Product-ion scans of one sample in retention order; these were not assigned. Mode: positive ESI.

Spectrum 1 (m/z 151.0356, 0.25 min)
146.0297 <21.00>; 130.0185 <4.78>;
129.0200 <7.65>; 128.0192 <35.45>;
124.0156 <8.27>; 123.0137 <36.38>;
118.0348 <8.98>; 110.0091 <16.64>;
107.0009 <8.62>; 106.0036 <12.48>;
105.0034 <100.00>; 100.0245 <21.46>;
96.9875 <12.68>; 88.9890 <8.20>;
87.9937 <14.20>; 86.9927 <81.54>;
82.0144 <8.34>; 68.9829 <24.84>

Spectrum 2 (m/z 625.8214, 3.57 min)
624.0355 <16.42>; 623.0317 <100.00>;
622.0294 <52.10>; 558.0151 <4.43>;
541.0098 <6.06>; 540.0065 <10.84>;
186.0875 <4.25>

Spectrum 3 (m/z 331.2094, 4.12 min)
331.2093 <100.00>; 329.1947 <14.05>;
260.9161 <2.32>; 255.1128 <1.88>

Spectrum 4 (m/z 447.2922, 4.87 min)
447.2921 <100.00>; 445.2695 <1.43>

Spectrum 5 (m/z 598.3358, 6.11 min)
575.3259 <23.66>; 480.2746 <7.38>;
464.2716 <7.38>; 463.2706 <26.10>;
462.2677 <45.21>; 356.2668 <20.57>;
355.2638 <73.73>; 337.2549 <22.51>;
319.2436 <9.87>; 227.1451 <14.34>;
209.1316 <8.12>; 209.0647 <11.85>;
208.0605 <100.00>; 191.0524 <7.65>;
190.0492 <56.35>; 163.0576 <11.76>;
162.0542 <96.34>; 126.0204 <10.98>

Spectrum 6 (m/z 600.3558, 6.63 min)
596.3489 <17.08>; 595.3553 <33.84>;
579.3427 <14.31>; 578.3438 <42.58>;
577.3409 <100.00>; 575.3015 <5.65>;
565.3024 <4.94>; 559.3347 <9.60>;
557.2697 <4.10>; 547.2986 <5.98>;
464.2717 <4.75>; 463.2654 <10.16>;
320.2475 <4.43>

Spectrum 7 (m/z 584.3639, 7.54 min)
580.3602 <13.67>; 579.3595 <33.11>;
566.3939 <5.32>; 563.3536 <12.63>;
562.3517 <36.23>; 561.3499 <100.00>;
543.3405 <5.28>

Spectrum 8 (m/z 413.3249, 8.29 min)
413.3253 <100.00>; 411.3629 <5.74>;
393.3524 <6.13>; 229.1933 <5.47>;
215.1820 <5.02>; 203.1829 <6.52>;
201.1671 <7.63>; 189.1653 <12.26>;
177.1654 <5.61>; 175.1477 <8.08>;
147.1176 <9.26>; 133.1023 <8.41>;
121.1019 <6.19>; 107.0854 <5.08>

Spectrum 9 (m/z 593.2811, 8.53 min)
593.2794 <100.00>; 534.2650 <9.85>;
533.2582 <21.39>; 327.3393 <3.80>;
310.3130 <5.53>

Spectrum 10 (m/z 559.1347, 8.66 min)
559.1360 <100.00>; 372.1097 <3.72>;
357.0737 <6.31>; 356.0756 <3.16>;
355.0678 <3.40>; 301.0648 <8.53>;
300.0644 <4.77>; 299.0659 <5.82>;
287.0096 <3.40>; 225.0670 <9.99>;
225.0468 <8.73>; 224.0700 <7.28>;
223.0663 <11.12>

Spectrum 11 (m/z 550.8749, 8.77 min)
530.3513 <96.48>; 355.0703 <31.37>;
223.0632 <42.75>; 87.0443 <100.00>

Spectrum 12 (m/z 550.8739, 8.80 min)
530.3400 <26.51>; 203.1286 <23.74>;
87.0447 <100.00>

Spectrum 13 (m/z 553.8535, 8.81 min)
553.8553 <100.00>; 551.6471 <7.80>;
530.8469 <10.63>; 530.3486 <14.14>;
356.0685 <8.39>; 299.0653 <8.29>;
225.0435 <8.39>; 223.0667 <7.90>;
184.8916 <8.87>; 133.0869 <10.24>;
87.0452 <18.04>

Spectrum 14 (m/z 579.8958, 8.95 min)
559.3717 <22.00>; 203.1301 <22.74>;
117.0922 <15.34>; 87.0444 <100.00>

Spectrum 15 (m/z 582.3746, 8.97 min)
582.3748 <100.00>; 559.8707 <6.60>;
559.3765 <5.86>; 475.2944 <3.84>;
203.1294 <2.83>; 184.8905 <4.41>;
145.0869 <3.10>; 87.0441 <13.98>

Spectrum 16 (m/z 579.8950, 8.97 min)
578.3689 <13.05>; 577.3505 <23.56>;
559.8925 <13.56>; 559.3807 <30.52>;
417.2495 <23.56>; 341.2036 <13.39>;
203.1312 <23.39>; 87.0451 <100.00>

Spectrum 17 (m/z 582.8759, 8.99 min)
582.8763 <100.00>; 580.3253 <4.17>;
559.8746 <8.90>; 559.3749 <9.93>;
475.2924 <4.06>; 399.2366 <3.91>;
184.8923 <4.01>; 87.0446 <21.77>

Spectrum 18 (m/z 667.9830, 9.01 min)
622.0400 <87.26>; 186.1266 <58.89>;
175.1376 <87.26>; 117.0914 <100.00>

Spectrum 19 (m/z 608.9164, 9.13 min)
588.9000 <16.71>; 588.3966 <24.88>;
261.1756 <11.18>; 203.1323 <24.88>;
145.0892 <11.56>; 87.0449 <100.00>;
81.0323 <12.31>

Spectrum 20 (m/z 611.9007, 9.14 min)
611.8983 <100.00>; 588.8978 <6.74>;
588.3975 <10.25>; 319.2117 <2.75>;
203.1286 <6.46>; 87.0455 <23.92>

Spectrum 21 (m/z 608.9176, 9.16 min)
607.2972 <41.02>; 591.3810 <7.27>;
588.8911 <16.15>; 588.3902 <24.02>;
547.2889 <10.71>; 533.3297 <5.97>;
475.2928 <6.51>; 425.3997 <6.35>;
341.1979 <7.65>; 311.3055 <7.04>;
203.1284 <16.67>; 175.1348 <6.88>;
145.0833 <8.87>; 117.0927 <9.80>;
87.0453 <100.00>; 81.0329 <7.12>

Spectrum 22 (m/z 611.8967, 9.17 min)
611.8979 <100.00>; 591.3752 <3.15>;
589.3953 <4.16>; 588.9055 <7.99>;
588.3962 <12.58>; 255.1594 <4.36>;
203.1320 <4.23>; 87.0443 <24.53>

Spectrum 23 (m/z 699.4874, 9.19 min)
699.4890 <100.00>; 447.2916 <5.13>;
233.1789 <5.51>; 204.0884 <6.73>;
175.1390 <6.06>; 117.0903 <10.69>

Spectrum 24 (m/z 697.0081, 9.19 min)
447.3024 <29.57>; 389.2558 <36.18>;
233.1764 <39.70>; 186.1347 <31.91>;
186.0771 <34.62>; 175.1352 <100.00>;
157.1111 <38.13>; 117.0935 <79.79>

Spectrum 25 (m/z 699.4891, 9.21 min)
699.4856 <100.00>; 563.3851 <4.83>;
389.2535 <5.58>; 297.0116 <5.21>;
204.0883 <8.78>; 186.1263 <5.65>;
184.0748 <6.27>; 175.1368 <9.60>;
117.0934 <8.22>; 87.0463 <5.08>

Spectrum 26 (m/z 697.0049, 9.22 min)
175.1355 <100.00>

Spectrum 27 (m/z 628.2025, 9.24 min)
372.1071 <8.28>; 371.1064 <18.23>;
360.0322 <7.29>; 359.0316 <26.10>;
357.0735 <17.75>; 356.0744 <32.23>;
355.0750 <100.00>; 300.0650 <14.58>;
299.0650 <60.55>; 297.0860 <7.42>;
286.0138 <7.74>; 285.0132 <40.97>;
281.0536 <9.20>; 225.0457 <22.74>;
224.0675 <13.44>; 223.0664 <58.94>;
167.0564 <9.27>; 73.0484 <12.33>

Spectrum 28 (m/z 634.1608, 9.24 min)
634.1599 <100.00>; 631.4169 <8.97>;
373.1078 <7.88>; 362.0296 <6.34>;
359.0696 <10.44>; 358.0723 <22.20>;
357.0716 <36.93>; 356.0752 <10.78>;
355.0719 <7.27>; 302.0627 <8.70>;
301.0665 <10.72>; 300.0617 <6.67>;
287.0111 <10.01>; 285.0141 <8.70>;
227.0452 <8.10>; 226.0491 <7.71>;
225.0623 <12.53>; 224.0678 <11.54>

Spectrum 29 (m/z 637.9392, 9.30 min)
636.1552 <8.11>; 635.1522 <16.39>;
618.4189 <7.10>; 617.4221 <21.13>;
359.2153 <6.92>; 341.1945 <7.20>;
283.2736 <8.20>; 261.1727 <7.47>;
226.9489 <9.47>; 203.1289 <19.68>;
117.0918 <8.29>; 87.0453 <100.00>

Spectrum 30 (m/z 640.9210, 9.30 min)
640.9185 <100.00>; 618.4238 <2.50>;
617.9204 <5.81>; 617.4144 <8.31>;
591.3814 <3.60>; 417.2538 <3.57>;
341.1969 <3.60>; 327.3421 <2.32>;
311.3009 <2.56>; 203.1299 <4.65>;
145.0862 <2.85>; 89.0620 <2.21>;
87.0450 <26.94>

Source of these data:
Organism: Mus musculus
MS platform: maXis
Preparation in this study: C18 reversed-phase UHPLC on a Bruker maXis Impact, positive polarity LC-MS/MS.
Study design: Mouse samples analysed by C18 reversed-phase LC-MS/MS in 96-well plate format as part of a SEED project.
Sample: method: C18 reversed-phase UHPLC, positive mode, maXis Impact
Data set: SEED - select analysis files
MassIVE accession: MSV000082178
